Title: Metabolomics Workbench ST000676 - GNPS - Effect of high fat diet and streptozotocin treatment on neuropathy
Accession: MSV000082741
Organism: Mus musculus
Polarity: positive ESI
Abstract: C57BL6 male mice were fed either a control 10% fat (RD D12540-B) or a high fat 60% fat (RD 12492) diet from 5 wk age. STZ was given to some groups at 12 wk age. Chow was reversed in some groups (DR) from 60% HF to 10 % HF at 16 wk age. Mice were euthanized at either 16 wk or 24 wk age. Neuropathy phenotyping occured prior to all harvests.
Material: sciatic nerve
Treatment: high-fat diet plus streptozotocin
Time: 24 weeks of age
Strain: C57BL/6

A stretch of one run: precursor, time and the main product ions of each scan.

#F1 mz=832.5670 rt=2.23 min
[284.2939, 50]  [302.3055, 275]  [531.2723, 54]  [553.2585, 181]  [554.2588, 414]  [647.5802, 17]  [832.5697, 999]

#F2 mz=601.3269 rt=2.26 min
[71.0619, 138]  [345.2196, 9]  [416.2718, 16]  [442.2106, 19]  [460.2135, 28]  [540.2001, 19]  [541.2552, 12]  [558.1979, 9]  [601.3214, 999]

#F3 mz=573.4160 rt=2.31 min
[217.0547, 9]  [256.9698, 5]  [261.0427, 19]  [295.1294, 7]  [295.1952, 5]  [317.1844, 10]  [453.1859, 129]  [471.1867, 6]  [513.2039, 10]  [513.2901, 5]  [532.1636, 7]  [573.4139, 999]

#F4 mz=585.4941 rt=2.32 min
[89.0607, 166]  [133.0855, 321]  [134.0890, 86]  [177.1118, 176]  [178.1150, 63]  [221.1386, 54]  [283.1744, 46]  [327.2004, 40]  [328.2073, 47]  [371.2272, 980]  [372.2301, 999]  [524.2144, 61]  [568.4518, 260]  [583.6108, 46]

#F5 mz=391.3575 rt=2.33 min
[59.0624, 64]  [149.0231, 999]  [167.0335, 144]  [279.1593, 92]

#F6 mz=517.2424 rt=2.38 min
[164.9533, 163]  [223.0529, 76]  [241.1987, 41]  [297.1237, 36]  [349.0586, 56]  [350.1755, 40]  [369.1560, 40]  [405.1219, 343]  [415.2039, 41]  [435.1620, 36]  [456.1850, 40]  [459.2050, 58]  [461.1839, 999]  [517.2462, 766]

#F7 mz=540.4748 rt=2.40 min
[89.0603, 110]  [133.0857, 240]  [177.1115, 127]  [221.1373, 37]  [239.1484, 34]  [283.1746, 41]  [327.2016, 999]  [523.4192, 226]

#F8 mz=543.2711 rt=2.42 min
[59.0619, 152]  [89.0600, 45]  [133.0853, 68]  [134.0897, 42]  [178.1158, 50]  [328.2042, 116]  [329.2054, 356]  [330.2130, 153]  [506.3865, 48]  [513.8107, 49]  [525.4379, 86]  [526.4207, 92]  [526.4301, 55]  [543.2736, 999]

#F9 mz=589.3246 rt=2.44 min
[59.0627, 138]  [311.2542, 10]  [531.2717, 11]  [587.4522, 6]  [589.3264, 999]

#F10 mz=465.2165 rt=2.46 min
[220.1225, 363]  [223.1490, 165]  [225.0637, 109]  [235.1492, 999]  [237.1657, 290]  [281.1007, 131]  [293.3039, 547]  [301.1427, 95]  [311.3117, 416]  [331.1469, 840]  [361.2012, 127]  [405.2331, 87]  [422.2788, 89]  [447.3135, 386]

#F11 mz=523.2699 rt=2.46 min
[59.0629, 115]  [184.0748, 67]  [185.0780, 10]  [235.1485, 49]  [331.1409, 17]  [403.2086, 89]  [463.1428, 7]  [463.1829, 10]  [463.2030, 13]  [505.3586, 28]  [505.3907, 11]  [506.2224, 21]  [523.2728, 999]

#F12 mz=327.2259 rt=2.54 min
[98.9850, 261]  [152.0620, 47]  [153.0689, 50]  [174.9916, 165]  [215.0254, 76]  [233.0340, 39]  [251.0007, 177]  [282.2811, 92]  [309.2026, 52]  [309.2207, 79]  [309.2887, 37]  [310.2386, 47]  [310.3142, 46]  [327.2271, 999]

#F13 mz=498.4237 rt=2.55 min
[89.0612, 34]  [90.0654, 19]  [133.0857, 53]  [134.0896, 36]  [135.0884, 20]  [177.1117, 22]  [283.1762, 104]  [284.1786, 178]  [285.1770, 176]  [372.9704, 22]  [480.4158, 24]  [481.2950, 21]  [481.3954, 186]  [498.4226, 999]

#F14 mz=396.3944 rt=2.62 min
[70.0665, 129]  [295.1862, 13]  [295.1970, 43]  [295.2353, 17]  [308.2978, 99]  [310.3087, 122]  [313.1955, 22]  [339.3409, 62]  [353.3542, 345]  [379.3249, 13]  [396.3944, 999]

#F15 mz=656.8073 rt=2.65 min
[525.1794, 33]  [526.1829, 41]  [527.1844, 76]  [581.2410, 171]  [582.2430, 87]  [583.2491, 364]  [584.2537, 38]  [637.3051, 543]  [638.3099, 37]  [639.3116, 999]  [640.3134, 122]  [654.3373, 54]  [656.8087, 207]

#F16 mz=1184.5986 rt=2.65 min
[397.1999, 51]  [531.2731, 999]  [548.2994, 166]  [637.3051, 57]  [1184.6005, 557]

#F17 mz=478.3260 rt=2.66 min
[88.1126, 388]  [306.3115, 212]  [324.3249, 159]  [349.0945, 18]  [404.2834, 32]  [404.3118, 25]  [435.2970, 20]  [443.3369, 17]  [443.3880, 20]  [460.2411, 27]  [460.3085, 108]  [460.3304, 41]  [461.2809, 20]  [478.3297, 999]

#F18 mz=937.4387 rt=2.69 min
[301.1408, 351]  [659.2869, 889]  [937.4378, 999]

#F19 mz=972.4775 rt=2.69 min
[581.2416, 125]  [637.3037, 999]  [638.3083, 95]  [654.3305, 393]  [655.3360, 31]  [972.4803, 348]

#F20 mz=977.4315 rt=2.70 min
[659.2852, 956]  [660.2905, 70]  [977.4348, 999]

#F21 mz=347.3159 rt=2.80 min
[59.0615, 230]  [69.0498, 171]  [89.0631, 154]  [98.9852, 283]  [151.0956, 659]  [174.1296, 158]  [174.9929, 178]  [287.1485, 155]  [298.2383, 184]  [330.0099, 342]  [330.1634, 129]  [330.2825, 157]  [331.0061, 148]  [347.3111, 999]

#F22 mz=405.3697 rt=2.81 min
[59.0632, 999]  [88.1089, 68]  [257.0294, 77]  [261.2509, 78]  [281.0513, 101]  [301.1401, 104]  [333.1700, 66]  [341.3424, 67]  [351.3008, 90]  [370.2364, 203]  [370.2839, 69]  [387.3072, 166]  [387.3280, 71]  [388.2355, 95]

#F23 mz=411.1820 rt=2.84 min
[59.0605, 391]  [111.0487, 78]  [133.0625, 999]  [133.1372, 85]  [149.1346, 135]  [223.1076, 55]  [263.0426, 120]  [301.1415, 321]  [310.2136, 195]  [329.2646, 268]  [392.9751, 293]  [393.3341, 550]

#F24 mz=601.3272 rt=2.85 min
[59.0652, 29]  [71.0619, 289]  [133.0837, 36]  [237.1527, 39]  [334.1351, 46]  [415.2428, 64]  [416.2446, 147]  [504.2867, 42]  [540.1769, 15]  [540.2151, 139]  [541.2416, 84]  [541.2757, 131]  [601.3240, 999]

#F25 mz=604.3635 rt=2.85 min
[74.0977, 131]  [88.1136, 27]  [119.0829, 23]  [325.2700, 169]  [326.2716, 157]  [326.2933, 11]  [397.1860, 12]  [397.2085, 12]  [441.3217, 91]  [531.2671, 61]  [531.2859, 35]  [541.2100, 28]  [568.2512, 43]  [604.3613, 999]

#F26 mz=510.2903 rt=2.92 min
[86.0962, 15]  [104.1075, 140]  [133.0830, 15]  [166.0616, 16]  [167.9784, 84]  [184.0726, 161]  [283.1786, 23]  [449.2393, 470]  [467.2681, 16]  [492.3268, 17]  [492.3510, 33]  [493.4037, 44]  [508.6704, 25]  [510.2917, 999]

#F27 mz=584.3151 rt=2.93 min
[107.0515, 28]  [131.0826, 23]  [159.0794, 125]  [175.0129, 42]  [231.0764, 30]  [443.3612, 20]  [483.1854, 21]  [483.2059, 32]  [524.2451, 22]  [526.2525, 26]  [539.2551, 615]  [584.3112, 999]

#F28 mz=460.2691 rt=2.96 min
[59.0631, 33]  [119.0847, 291]  [135.0792, 69]  [195.1375, 67]  [281.1325, 46]  [302.1452, 75]  [313.2685, 44]  [387.2500, 114]  [415.2096, 535]  [425.3171, 63]  [425.3323, 37]  [425.3545, 44]  [443.3359, 38]  [460.2664, 999]

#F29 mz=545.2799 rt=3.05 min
[165.0303, 32]  [183.0412, 115]  [229.0018, 273]  [379.1067, 93]  [435.1689, 999]  [545.2774, 542]

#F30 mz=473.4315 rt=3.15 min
[59.0624, 999]  [88.1122, 189]  [128.9509, 43]  [195.0321, 38]  [219.1765, 48]  [301.1404, 103]  [306.1927, 45]  [329.2487, 37]  [413.2670, 346]  [455.1824, 36]  [471.7538, 120]  [473.4305, 194]

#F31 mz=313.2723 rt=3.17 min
[91.0541, 736]  [149.0226, 999]  [205.0851, 336]  [239.0687, 124]  [281.2421, 51]  [296.2156, 69]  [313.2682, 303]

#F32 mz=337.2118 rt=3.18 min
[59.0626, 999]  [279.0950, 119]  [337.2119, 738]

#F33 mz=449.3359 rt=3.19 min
[59.0624, 311]  [104.9932, 62]  [243.0160, 38]  [307.2479, 41]  [315.2237, 36]  [367.2822, 999]  [389.2631, 298]  [417.1535, 38]  [449.3412, 824]

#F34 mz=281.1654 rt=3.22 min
[121.0276, 37]  [122.0328, 36]  [149.0223, 504]  [150.0256, 681]  [151.0278, 999]  [206.0883, 49]  [207.0928, 158]  [281.1648, 261]

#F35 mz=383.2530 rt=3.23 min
[301.1406, 75]  [323.2260, 999]  [341.2343, 44]  [383.2541, 886]

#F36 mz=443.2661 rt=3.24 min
[309.2083, 489]  [323.2245, 999]  [341.2371, 64]  [383.2465, 344]  [443.2623, 826]

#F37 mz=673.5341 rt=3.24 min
[329.2429, 999]  [367.2803, 189]  [389.2655, 67]  [673.5331, 793]

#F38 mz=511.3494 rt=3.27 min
[59.0631, 102]  [155.0933, 11]  [184.0705, 13]  [185.0751, 14]  [256.2615, 11]  [325.2182, 15]  [369.3370, 16]  [370.3413, 131]  [415.2924, 12]  [455.1320, 15]  [476.2310, 22]  [493.3360, 35]  [494.4189, 9]  [511.3526, 999]

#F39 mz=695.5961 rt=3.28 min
[59.0636, 38]  [350.3054, 141]  [351.3079, 999]  [367.2744, 36]  [580.5385, 66]  [635.4936, 33]  [695.6006, 411]

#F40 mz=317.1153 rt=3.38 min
[71.0877, 20]  [85.1035, 15]  [128.9561, 18]  [196.9226, 17]  [243.2009, 25]  [256.9669, 157]  [257.2533, 26]  [264.2541, 19]  [274.9791, 20]  [275.1594, 46]  [282.2492, 33]  [300.1654, 69]  [300.2485, 34]  [317.1159, 999]

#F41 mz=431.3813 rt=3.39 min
[59.0634, 168]  [123.0901, 48]  [129.0114, 49]  [135.1157, 50]  [147.0660, 70]  [153.0632, 80]  [181.1534, 77]  [211.1658, 83]  [228.1935, 130]  [244.1907, 247]  [413.3255, 175]  [414.2386, 88]  [414.3434, 58]  [431.3820, 999]

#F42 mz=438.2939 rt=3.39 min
[113.0000, 134]  [149.0291, 49]  [151.0286, 46]  [169.0257, 657]  [172.1405, 53]  [377.1289, 54]  [378.1266, 68]  [392.2987, 48]  [393.2828, 50]  [393.2973, 116]  [397.2860, 35]  [397.3080, 109]  [421.2725, 999]  [421.3574, 91]

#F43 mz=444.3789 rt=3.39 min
[59.0622, 269]  [185.1216, 22]  [297.2441, 23]  [309.3159, 16]  [310.2102, 35]  [323.2372, 12]  [324.2258, 86]  [384.2461, 13]  [384.2627, 53]  [384.3470, 9]  [395.3124, 9]  [427.3157, 28]  [427.4047, 9]  [444.3785, 999]

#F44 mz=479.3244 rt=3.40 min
[59.0640, 71]  [88.1134, 999]  [89.1162, 217]  [479.3292, 338]

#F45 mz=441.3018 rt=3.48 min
[59.0637, 27]  [88.1121, 26]  [214.8706, 15]  [318.9769, 22]  [323.2187, 53]  [337.0243, 28]  [381.0684, 27]  [381.2253, 22]  [383.3081, 78]  [383.3336, 61]  [406.3737, 17]  [423.3117, 33]  [423.3299, 109]  [441.2966, 999]

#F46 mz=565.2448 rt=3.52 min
[59.0624, 22]  [159.0804, 12]  [175.1275, 13]  [215.1349, 38]  [223.0506, 86]  [279.1133, 74]  [397.0584, 16]  [424.3510, 70]  [453.1283, 113]  [502.9498, 13]  [505.2568, 13]  [505.2919, 31]  [509.1824, 227]  [565.2482, 999]

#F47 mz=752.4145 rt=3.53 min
[59.0615, 477]  [219.1711, 151]  [478.1946, 556]  [534.2618, 999]  [690.5491, 160]  [692.1690, 241]  [709.5303, 677]  [734.4437, 248]  [735.5323, 166]

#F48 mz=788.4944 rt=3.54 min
[184.0712, 293]  [397.3073, 42]  [398.3065, 33]  [603.5300, 999]

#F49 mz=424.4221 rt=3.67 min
[70.0680, 67]  [133.0918, 24]  [177.1158, 24]  [239.1516, 92]  [323.2298, 96]  [336.3322, 52]  [338.3433, 82]  [367.3587, 32]  [367.3747, 53]  [381.3834, 303]  [383.2324, 20]  [383.2601, 20]  [407.3362, 135]  [424.4283, 999]

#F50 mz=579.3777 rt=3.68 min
[301.1400, 999]

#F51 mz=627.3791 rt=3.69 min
[59.0618, 198]  [104.1078, 44]  [219.1755, 96]  [237.1158, 71]  [301.1307, 56]  [301.1440, 175]  [413.2609, 115]  [413.2704, 85]  [414.2842, 83]  [567.2437, 61]  [567.3315, 61]  [568.3388, 102]  [625.4294, 51]  [627.3820, 999]

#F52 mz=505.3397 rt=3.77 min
[59.0621, 111]  [133.0809, 16]  [149.0206, 15]  [177.1126, 16]  [327.2873, 18]  [337.2098, 20]  [338.2183, 29]  [392.2899, 39]  [447.3752, 73]  [470.3325, 10]  [470.3703, 13]  [487.4077, 10]  [496.8704, 39]  [505.3384, 999]

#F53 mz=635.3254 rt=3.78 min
[163.1105, 22]  [215.1432, 10]  [219.1738, 40]  [223.0532, 15]  [241.1949, 10]  [271.2012, 16]  [279.1126, 21]  [297.1269, 11]  [361.0943, 19]  [411.0749, 15]  [467.1416, 72]  [523.1988, 143]  [579.2651, 172]  [635.3231, 999]

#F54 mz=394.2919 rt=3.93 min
[59.0630, 99]  [116.1426, 61]  [149.0226, 302]  [150.0265, 340]  [151.0269, 413]  [152.0320, 221]  [167.0345, 36]  [168.0339, 55]  [169.0395, 103]  [195.1251, 55]  [281.1622, 48]  [282.1669, 43]  [377.3360, 109]  [394.2951, 999]

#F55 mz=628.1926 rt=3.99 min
[223.0634, 197]  [241.0718, 45]  [267.0015, 156]  [281.0502, 170]  [297.0859, 67]  [341.0154, 172]  [355.0688, 777]  [371.1004, 999]  [429.0879, 145]  [445.1130, 149]  [445.1363, 63]  [593.1524, 64]  [611.1630, 59]  [628.1927, 891]

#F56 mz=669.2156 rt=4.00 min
[59.0617, 90]  [219.1753, 999]  [279.0948, 122]  [279.1385, 35]  [413.2569, 35]  [596.3703, 293]  [596.3919, 93]  [609.0768, 51]  [609.2894, 52]  [624.9636, 39]  [652.3682, 67]  [669.2123, 634]

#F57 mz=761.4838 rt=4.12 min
[179.1056, 35]  [219.1736, 686]  [688.3944, 34]  [744.4562, 100]  [761.4829, 999]

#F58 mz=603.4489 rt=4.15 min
[59.0628, 45]  [146.9834, 38]  [398.3682, 34]  [415.3311, 61]  [415.3492, 23]  [527.3647, 18]  [527.3831, 50]  [527.4095, 34]  [543.3346, 17]  [544.3302, 25]  [544.3433, 73]  [544.3683, 21]  [545.3859, 50]  [603.4529, 999]

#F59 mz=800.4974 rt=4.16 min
[59.0621, 33]  [149.0215, 61]  [150.0267, 21]  [167.0318, 24]  [279.1618, 25]  [280.1655, 19]  [391.2832, 183]  [392.2885, 283]  [393.2921, 138]  [410.3270, 27]  [413.2746, 17]  [685.6127, 54]  [725.5160, 17]  [800.4984, 999]

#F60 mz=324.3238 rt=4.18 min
[149.0231, 502]  [205.0850, 166]  [279.1582, 411]  [324.3266, 999]

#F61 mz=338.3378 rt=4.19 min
[59.0622, 363]  [60.0651, 68]  [60.0835, 73]  [69.0717, 21]  [97.1007, 15]  [107.0827, 20]  [125.0987, 21]  [149.0230, 18]  [149.1279, 17]  [256.2629, 113]  [280.0978, 24]  [303.3047, 66]  [321.3156, 82]  [338.3414, 999]

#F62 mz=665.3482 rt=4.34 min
[119.0853, 109]  [133.0641, 80]  [235.1504, 38]  [237.1635, 155]  [279.1209, 63]  [307.1167, 39]  [411.1822, 90]  [413.2030, 24]  [429.1893, 62]  [441.1864, 35]  [531.2739, 21]  [545.2410, 22]  [545.2617, 34]  [665.3467, 999]

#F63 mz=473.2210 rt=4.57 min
[147.0196, 111]  [147.1161, 41]  [165.0301, 46]  [210.9907, 39]  [229.0021, 48]  [305.0328, 52]  [361.0957, 121]  [417.1582, 999]  [473.2200, 515]

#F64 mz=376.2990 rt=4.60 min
[81.0692, 33]  [88.1116, 18]  [197.0804, 14]  [256.9650, 23]  [267.2632, 151]  [341.1483, 18]  [341.1952, 81]  [341.2658, 27]  [341.3051, 387]  [358.1646, 37]  [359.2378, 28]  [359.2926, 18]  [359.3143, 187]  [376.2997, 999]

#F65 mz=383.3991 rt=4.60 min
[157.1015, 61]  [301.1397, 999]  [309.3107, 96]  [338.3352, 94]  [366.3701, 37]  [383.3945, 632]

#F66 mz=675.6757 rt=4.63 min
[184.0717, 376]  [185.0755, 124]  [186.0712, 74]  [303.3006, 36]  [321.3187, 74]  [338.3405, 999]  [397.2923, 123]  [577.5015, 79]  [615.3730, 31]  [643.2761, 73]  [643.3073, 52]  [658.5253, 48]

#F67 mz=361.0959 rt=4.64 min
[117.0067, 36]  [163.0787, 24]  [164.0812, 48]  [215.1399, 46]  [223.0519, 150]  [240.9875, 49]  [249.0672, 44]  [279.1060, 29]  [279.1242, 35]  [301.1397, 240]  [305.0363, 238]  [305.0979, 24]  [344.1688, 36]  [361.0974, 999]

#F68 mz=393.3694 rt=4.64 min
[71.0854, 46]  [109.1008, 122]  [114.1375, 40]  [149.0222, 999]  [150.0257, 875]  [151.0274, 592]  [167.0334, 124]  [168.0376, 169]  [169.0397, 91]  [262.1508, 45]  [267.2645, 37]  [280.1611, 80]  [281.1664, 183]  [393.3676, 277]

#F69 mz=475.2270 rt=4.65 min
[147.0205, 62]  [361.0952, 35]  [363.1011, 50]  [417.1570, 99]  [418.1609, 285]  [419.1636, 999]  [475.2271, 727]

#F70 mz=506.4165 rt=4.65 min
[88.1126, 734]  [227.2015, 60]  [321.0263, 271]  [377.0910, 336]  [386.2876, 47]  [427.3432, 66]  [433.1566, 350]  [433.2353, 50]  [471.2268, 87]  [471.3493, 70]  [489.1951, 151]  [489.2178, 533]  [489.3129, 177]  [506.4143, 999]

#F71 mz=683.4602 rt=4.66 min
[510.1887, 74]  [511.1915, 139]  [566.2498, 60]  [567.2501, 133]  [621.3033, 34]  [622.3107, 177]  [623.3140, 999]  [683.4585, 574]

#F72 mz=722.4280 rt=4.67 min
[102.1280, 268]  [509.1790, 26]  [565.2442, 24]  [621.3077, 363]  [720.1253, 13]  [722.4263, 999]

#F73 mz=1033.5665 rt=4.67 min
[413.2651, 361]  [643.2899, 658]  [1033.5659, 999]

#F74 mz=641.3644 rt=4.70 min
[511.1896, 101]  [512.1913, 140]  [567.2538, 51]  [568.2559, 139]  [623.3153, 86]  [624.3178, 999]

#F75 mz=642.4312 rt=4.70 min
[505.3541, 59]  [511.1905, 38]  [512.1949, 69]  [513.1945, 113]  [568.2533, 49]  [569.2571, 113]  [624.3202, 75]  [625.3205, 999]  [625.4086, 96]  [642.4357, 96]

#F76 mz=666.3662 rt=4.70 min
[433.1543, 32]  [453.1202, 30]  [509.1836, 122]  [565.2466, 102]  [621.3088, 999]  [666.3658, 764]

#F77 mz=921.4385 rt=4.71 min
[301.1417, 184]  [643.2919, 999]  [921.4427, 718]

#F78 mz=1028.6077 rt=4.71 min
[565.2462, 57]  [621.3076, 999]  [638.3337, 463]  [1028.6069, 201]

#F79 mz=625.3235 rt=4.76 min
[223.0502, 19]  [279.1112, 28]  [281.1219, 26]  [456.1186, 29]  [457.1460, 27]  [509.1833, 57]  [511.1911, 40]  [512.1956, 84]  [513.1956, 114]  [565.2460, 126]  [568.2530, 54]  [569.2631, 94]  [621.3129, 31]  [625.3217, 999]

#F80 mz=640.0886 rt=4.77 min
[223.0514, 37]  [280.1183, 34]  [335.1768, 32]  [336.1802, 52]  [337.1833, 32]  [454.1256, 62]  [455.1290, 56]  [509.1836, 48]  [510.1874, 188]  [511.1900, 232]  [566.2502, 127]  [567.2529, 256]  [622.3121, 286]  [623.3143, 999]

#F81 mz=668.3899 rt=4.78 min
[510.1878, 54]  [511.1924, 71]  [566.2543, 35]  [567.2499, 70]  [622.3124, 174]  [623.3140, 999]  [627.3143, 377]  [645.3275, 51]

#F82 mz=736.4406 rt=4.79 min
[115.0844, 10]  [116.1064, 14]  [116.1436, 292]  [184.0748, 36]  [313.2677, 14]  [509.1931, 22]  [547.4678, 16]  [595.5134, 12]  [621.3102, 69]  [622.3079, 28]  [622.3442, 9]  [623.3157, 99]  [736.4379, 999]

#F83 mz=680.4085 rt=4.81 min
[59.0633, 629]  [60.0652, 61]  [335.1774, 35]  [453.1220, 42]  [509.1849, 168]  [565.2455, 142]  [621.3099, 999]  [622.3157, 72]  [678.1951, 86]

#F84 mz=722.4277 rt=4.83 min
[102.1285, 220]  [509.1853, 13]  [565.2487, 12]  [621.3082, 230]  [720.1254, 8]  [722.4285, 999]

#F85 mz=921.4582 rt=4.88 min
[301.1409, 203]  [643.2903, 999]

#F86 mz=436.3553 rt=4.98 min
[71.0862, 33]  [85.1021, 35]  [113.1328, 31]  [149.0229, 897]  [167.0317, 145]  [261.1495, 75]  [275.1641, 44]  [279.1597, 139]  [377.1255, 51]  [391.2839, 999]  [419.3183, 304]

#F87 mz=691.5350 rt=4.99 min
[184.0733, 97]  [301.1407, 305]  [413.2659, 999]  [691.5377, 378]

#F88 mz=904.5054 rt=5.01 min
[207.9964, 27]  [552.3514, 10]  [603.5432, 16]  [604.5356, 16]  [605.5418, 27]  [697.5306, 13]  [719.4975, 81]  [728.5649, 14]  [817.4827, 16]  [824.6487, 8]  [844.4407, 9]  [887.5576, 19]  [887.6087, 12]  [904.5045, 999]

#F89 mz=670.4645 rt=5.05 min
[119.0858, 100]  [135.0783, 30]  [239.2306, 37]  [367.2848, 19]  [385.2892, 191]  [501.3557, 149]  [519.3641, 356]  [533.3375, 20]  [625.3760, 22]  [625.4173, 150]  [653.4462, 592]  [653.4974, 70]  [670.4645, 999]

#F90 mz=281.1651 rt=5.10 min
[121.0278, 35]  [122.0308, 31]  [149.0226, 579]  [150.0256, 744]  [151.0278, 999]  [205.0850, 38]  [206.0896, 80]  [207.0915, 173]  [281.1634, 243]

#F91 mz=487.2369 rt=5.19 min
[97.0759, 80]  [147.0205, 79]  [147.1174, 36]  [210.9896, 56]  [305.0334, 56]  [361.0944, 150]  [417.1555, 999]  [487.2389, 602]
